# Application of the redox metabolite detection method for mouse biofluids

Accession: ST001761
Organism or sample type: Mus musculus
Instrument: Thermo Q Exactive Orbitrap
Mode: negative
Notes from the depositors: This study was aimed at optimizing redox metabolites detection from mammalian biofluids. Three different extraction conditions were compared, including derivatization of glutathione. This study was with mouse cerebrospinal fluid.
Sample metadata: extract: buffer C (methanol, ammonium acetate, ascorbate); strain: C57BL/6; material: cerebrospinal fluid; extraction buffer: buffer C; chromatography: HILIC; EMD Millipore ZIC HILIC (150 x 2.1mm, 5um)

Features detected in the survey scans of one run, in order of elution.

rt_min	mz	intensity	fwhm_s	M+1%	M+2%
12.49	319.048	5.4e4	8	-	-
12.49	273.006	4.6e4	7	-	-
12.49	332.063	4.5e4	10	-	-
12.49	339.057	3.4e4	5	-	-
12.49	302.052	2.0e4	4	-	-
12.49	304.068	2.0e4	8	-	-
12.50	175.033	1.4e5	9	-	-
12.50	197.958	3.0e4	48	-	-
12.50	152.981	2.0e4	57	-	-
12.54	90.971	2.5e5	105	-	-
12.54	74.994	6.3e4	432	-	-
12.54	194.940	4.4e4	31	-	-
12.54	306.985	3.7e4	11	-	-
12.54	364.992	3.5e4	18	-	-
12.54	297.883	2.6e4	4	-	-
12.54	126.020	2.4e4	53	-	-
12.54	125.024	2.2e4	33	-	-
12.54	187.061	2.0e4	24	-	-
12.58	96.977	7.7e4	13	-	-
12.58	91.040	3.1e4	44	-	-
12.58	155.947	2.9e4	26	-	-
12.58	154.087	2.6e4	20	-	-
12.61	138.965	3.1e4	24	-	-
12.61	166.023	2.4e4	53	-	-
12.61	266.151	2.1e4	14	-	-
12.65	367.052	2.4e5	4	-	-
12.65	373.039	1.7e5	6	-	-
12.65	375.038	1.4e5	8	-	-
12.65	278.999	1.4e5	4	-	-
12.65	358.047	1.1e5	7	-	-
12.65	253.002	8.6e4	4	-	-
12.65	374.042	7.3e4	8	-	-
12.65	319.048	6.6e4	8	-	-
12.65	116.007	5.6e4	20	-	-
12.65	265.020	5.6e4	5	-	-
12.65	273.006	4.8e4	16	-	-
12.65	278.002	3.9e4	5	-	-
12.65	395.022	3.6e4	9	-	-
12.65	234.992	3.5e4	5	-	-
12.65	154.999	3.2e4	15	-	-
12.65	304.068	2.8e4	3	-	-
12.65	178.957	2.8e4	15	-	-
12.65	347.043	2.7e4	8	-	-
12.65	183.103	2.7e4	31	-	-
12.65	276.992	2.6e4	5	-	-
12.65	318.052	2.2e4	8	-	-
12.65	571.054	2.1e4	22	-	-
12.68	125.900	3.4e4	26	-	-
12.70	391.033	1.4e5	8	-	-
12.72	237.008	2.3e4	13	-	-
12.72	169.099	2.0e4	15	-	-
12.76	175.031	1.6e5	11	-	-
12.76	175.017	1.6e5	11	-	-
12.76	99.009	1.5e5	99	-	-
12.76	198.005	4.4e4	136	-	-
12.76	302.052	3.2e4	7	-	-
12.76	172.143	3.0e4	91	-	-
12.76	248.024	2.6e4	11	-	-
12.76	330.980	2.5e4	12	-	-
12.76	206.031	2.3e4	22	-	-
12.76	441.180	2.3e4	11	-	-
12.76	155.072	2.1e4	83	-	-
12.79	240.871	3.3e4	24	-	-
12.79	144.976	2.5e4	68	-	-
12.79	258.062	2.2e4	13	-	-
12.81	234.872	2.0e4	19	-	-
12.83	375.038	1.6e5	6	-	-
12.83	358.047	1.4e5	7	-	-
12.83	332.063	8.3e4	4	-	-
12.83	319.048	7.1e4	9	-	-
12.83	368.056	3.2e4	6	-	-
12.83	93.018	2.8e4	9	-	-
12.83	353.062	2.7e4	15	-	-
12.83	118.999	2.3e4	22	-	-
12.83	350.045	2.2e4	12	-	-
12.87	238.870	3.1e4	11	-	-
12.87	237.871	2.4e4	23	-	-
12.87	221.182	2.1e4	6	-	-
12.90	76.970	2.0e5	28	-	-
12.90	349.042	1.3e5	19	-	-
12.90	111.045	2.3e4	101	-	-
12.94	347.026	4.2e4	14	-	-
12.94	169.087	4.2e4	39	-	-
12.94	144.030	2.7e4	46	-	-
12.94	376.861	2.6e4	6	-	-
12.94	299.044	2.3e4	6	-	-
12.94	154.088	2.2e4	26	-	-
12.94	151.077	2.1e4	22	-	-
12.94	131.083	2.0e4	15	-	-
12.98	125.900	3.9e4	11	-	-
12.98	145.087	2.1e4	28	-	-
13.00	375.038	8.4e4	8	-	-
13.01	237.125	9.0e4	466	-	-
13.01	142.999	4.5e4	53	-	-
13.01	267.233	2.7e4	9	-	-
13.05	175.034	1.2e5	24	-	-
13.05	148.962	4.1e4	46	-	-
13.05	143.035	2.7e4	11	-	-
13.05	163.077	2.6e4	9	-	-
13.09	90.971	2.1e5	39	-	-
13.09	154.947	1.6e5	77	-	-
13.09	93.035	1.2e5	68	-	-
13.09	112.999	2.4e4	26	-	-
13.12	180.958	1.0e5	424	-	-
13.16	226.997	2.8e4	15	-	-
13.16	135.945	2.0e4	26	-	-
13.20	156.943	1.8e5	92	-	-
13.20	276.992	2.3e4	5	-	-
13.20	199.000	2.1e4	9	-	-
13.20	213.143	2.1e4	48	-	-
13.20	228.996	2.1e4	7	-	-
13.20	194.953	2.0e4	13	-	-
13.20	434.844	2.0e4	24	-	-
13.23	251.016	9.6e4	4	-	-
13.23	197.958	2.5e4	75	-	-
13.27	278.999	7.0e4	8	-	-
13.27	304.068	2.2e4	9	-	-
13.27	166.958	2.0e4	57	-	-
13.31	175.018	8.8e4	9	-	-
13.32	359.044	7.2e4	9	-	-
13.34	175.034	8.8e4	18	-	-
13.34	373.040	5.8e4	7	-	-
13.34	253.002	4.9e4	9	-	-
13.34	352.061	4.7e4	9	-	-
13.34	332.063	4.0e4	10	-	-
13.34	326.188	3.6e4	88	-	-
13.34	201.022	3.2e4	13	-	-
13.34	153.092	2.4e4	172	-	-
13.34	339.058	2.3e4	8	-	-
13.34	151.052	2.0e4	15	-	-
13.34	152.989	2.0e4	64	-	-
13.34	346.878	2.0e4	19	-	-
13.38	112.040	2.3e4	122	-	-
13.41	166.054	9.1e4	487	-	-
13.41	320.896	3.4e4	6	-	-
13.41	340.204	3.1e4	30	-	-
13.41	224.916	2.6e4	6	-	-
13.41	234.933	2.1e4	34	-	-
13.45	276.932	3.4e4	4	-	-
13.45	280.905	3.3e4	28	-	-
13.45	125.901	3.0e4	18	-	-
13.45	134.973	2.4e4	48	-	-
13.52	96.978	7.0e4	15	-	-
13.52	258.921	5.6e4	142	-	-
13.52	94.978	3.4e4	11	-	-
13.52	221.182	2.1e4	18	-	-
13.52	236.005	2.0e4	11	-	-
13.56	156.943	2.0e5	217	-	-
13.56	101.024	1.5e5	285	-	-
13.56	143.035	2.4e4	35	-	-
13.56	183.103	2.3e4	60	-	-
13.56	117.056	2.0e4	43	-	-
13.56	223.077	2.0e4	11	-	-
13.60	289.021	7.7e4	17	-	-
13.60	295.886	2.8e4	11	-	-
13.60	175.035	2.6e4	9	-	-
13.63	222.915	1.7e5	372	-	-
13.63	351.058	7.4e4	10	-	-
13.63	175.033	6.0e4	13	-	-
13.63	298.914	3.5e4	26	-	-
13.71	332.063	2.8e4	4	-	-
13.71	144.030	2.6e4	126	-	-
13.74	96.977	7.2e4	9	-	-
13.74	178.096	2.9e4	50	-	-
13.74	135.945	2.5e4	25	-	-
13.74	196.936	2.1e4	55	-	-
13.74	254.221	2.0e4	7	-	-
13.78	90.971	2.2e5	22	-	-
13.78	110.025	2.0e5	134	-	-
13.78	125.025	2.5e4	61	-	-
13.78	125.900	2.3e4	25	-	-
13.78	199.098	2.2e4	30	-	-
13.78	121.041	2.2e4	65	-	-
13.78	286.923	2.1e4	23	-	-
13.78	221.155	2.0e4	8	-	-
13.82	134.048	5.2e4	83	-	-
13.82	107.934	2.6e4	11	-	-
13.82	188.955	2.4e4	123	-	-
13.82	194.953	2.4e4	28	-	-
13.82	151.077	2.2e4	33	-	-
13.82	233.924	2.2e4	21	-	-
13.85	173.958	6.7e4	289	-	-
13.85	155.947	2.5e4	37	-	-
13.85	235.954	2.2e4	18	-	-
13.85	127.040	2.1e4	46	-	-
13.89	128.035	2.0e5	81	-	-
13.89	111.009	1.9e5	39	-	-
13.89	96.977	7.0e4	9	-	-
13.89	169.124	3.0e4	190	-	-
13.89	86.025	2.3e4	59	-	-
13.93	347.026	3.7e4	21	-	-
13.93	292.891	2.4e4	21	-	-
13.93	149.995	2.2e4	18	-	-
13.95	351.057	4.3e4	6	-	-
14.00	154.948	2.5e5	60	-	-
14.00	232.925	1.3e5	38	-	-
14.00	174.955	6.8e4	68	-	-
14.00	194.940	4.0e4	183	-	-
14.00	312.915	2.6e4	43	-	-
14.02	313.186	3.3e4	17	-	-
